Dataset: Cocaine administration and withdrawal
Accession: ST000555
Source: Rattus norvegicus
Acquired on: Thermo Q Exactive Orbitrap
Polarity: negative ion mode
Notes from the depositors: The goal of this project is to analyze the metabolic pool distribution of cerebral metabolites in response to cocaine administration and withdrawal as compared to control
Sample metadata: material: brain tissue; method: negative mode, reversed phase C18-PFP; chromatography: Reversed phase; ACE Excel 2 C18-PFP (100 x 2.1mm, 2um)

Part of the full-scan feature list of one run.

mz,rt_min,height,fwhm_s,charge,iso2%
954.9,4.50,1.1e4,2,-,-
965.4,4.51,8.0e3,2,1,-
704.9,4.51,7.4e3,2,-,-
515.2,4.52,3.8e4,3,1,12
598.9,4.52,1.6e4,2,1,-
528.3,4.52,1.5e4,2,1,-
621.0,4.52,1.2e4,2,1,-
943.6,4.52,6.5e3,4,1,-
550.3,4.52,5.9e3,4,1,-
424.3,4.53,2.5e4,2,1,-
166.1,4.53,2.0e4,2,-,-
650.8,4.53,6.1e3,2,-,-
544.4,4.53,5.8e3,3,-,-
355.3,4.54,2.2e4,2,-,-
392.3,4.54,1.3e4,2,-,-
439.0,4.54,1.2e4,2,-,-
356.3,4.54,9.9e3,3,-,-
444.3,4.54,2.6e4,2,1,24
367.2,4.54,1.1e4,2,-,-
268.1,4.54,7.3e3,3,-,-
341.2,4.55,1.8e4,2,1,-
761.4,4.55,1.1e4,3,-,-
436.3,4.55,8.9e3,2,-,-
206.7,4.55,5.6e3,7,-,-
211.1,4.58,1.8e4,2,-,-
246.1,4.58,1.5e4,3,1,-
283.2,4.58,1.2e4,5,1,-
174.2,4.58,8.3e3,2,-,-
215.1,4.58,1.6e4,2,1,-
403.3,4.59,1.9e4,2,1,-
307.2,4.59,1.5e4,2,1,-
250.9,4.60,1.2e4,7,-,-
356.8,4.61,8.2e3,6,-,-
476.3,4.61,6.0e3,3,-,-
262.1,4.61,1.0e4,2,-,-
484.5,4.61,5.9e3,5,-,-
484.9,4.62,5.9e3,5,-,-
278.2,4.63,7.4e3,2,-,-
187.1,4.63,6.9e3,2,-,-
621.5,4.64,3.2e4,2,1,17
643.4,4.64,6.4e3,3,-,-
291.2,4.64,6.3e3,3,-,-
398.4,4.65,8.0e3,4,-,-
310.4,4.65,6.9e3,2,-,-
586.9,4.65,3.5e4,2,1,17
609.3,4.65,2.4e4,2,1,22
463.4,4.65,7.8e3,2,-,-
236.2,4.65,7.8e3,2,-,-
420.9,4.65,7.7e3,2,-,-
895.2,4.65,6.8e3,3,1,-
633.1,4.65,6.4e3,4,-,-
400.2,4.65,6.0e3,6,-,-
632.1,4.65,6.0e3,4,-,-
506.2,4.65,5.6e3,6,-,-
299.3,4.66,3.0e4,2,1,-
627.1,4.66,1.3e4,3,1,-
227.2,4.66,1.0e4,4,-,-
649.3,4.66,9.8e3,2,-,-
650.3,4.66,7.3e3,4,-,-
671.4,4.66,7.1e3,3,-,-
754.7,4.66,6.8e3,2,-,-
391.3,4.66,5.7e3,3,-,-
338.3,4.66,5.6e3,3,-,-
439.2,4.67,2.2e4,2,-,-
667.3,4.67,1.4e4,2,1,28
689.3,4.67,1.1e4,3,1,-
644.9,4.67,1.1e4,3,1,24
417.9,4.67,8.8e3,4,-,-
351.3,4.67,8.0e3,2,-,-
474.3,4.67,5.9e3,9,-,-
893.8,4.67,5.8e3,5,-,-
376.5,4.68,1.2e4,4,-,-
418.2,4.68,9.4e3,4,-,-
375.2,4.68,7.3e3,3,-,-
373.1,4.68,6.6e3,4,-,-
444.2,4.68,5.6e3,10,-,-
424.3,4.69,8.8e3,2,-,-
401.0,4.69,7.4e3,20,-,-
593.1,4.69,6.4e3,3,-,-
250.8,4.70,1.4e4,15,1,-
357.4,4.71,1.1e4,4,-,-
364.2,4.71,3.4e4,2,1,-
167.0,4.71,1.1e4,10,1,-
382.3,4.71,7.9e3,2,-,-
448.1,4.72,8.2e3,2,-,-
315.2,4.73,1.4e4,3,-,-
271.2,4.73,7.3e3,2,-,-
356.8,4.74,1.4e4,11,-,-
440.4,4.75,8.7e3,17,-,-
206.9,4.75,5.6e3,8,-,-
301.2,4.75,1.0e4,3,1,-
272.8,4.75,8.8e3,12,-,-
189.0,4.76,6.0e3,13,-,-
425.2,4.78,1.7e4,2,1,-
213.1,4.78,1.7e4,2,-,-
356.2,4.78,1.4e4,3,-,-
303.3,4.78,8.1e3,2,1,-
193.1,4.78,7.3e3,2,-,-
320.2,4.79,1.0e4,2,-,-
281.2,4.79,8.9e3,3,-,-
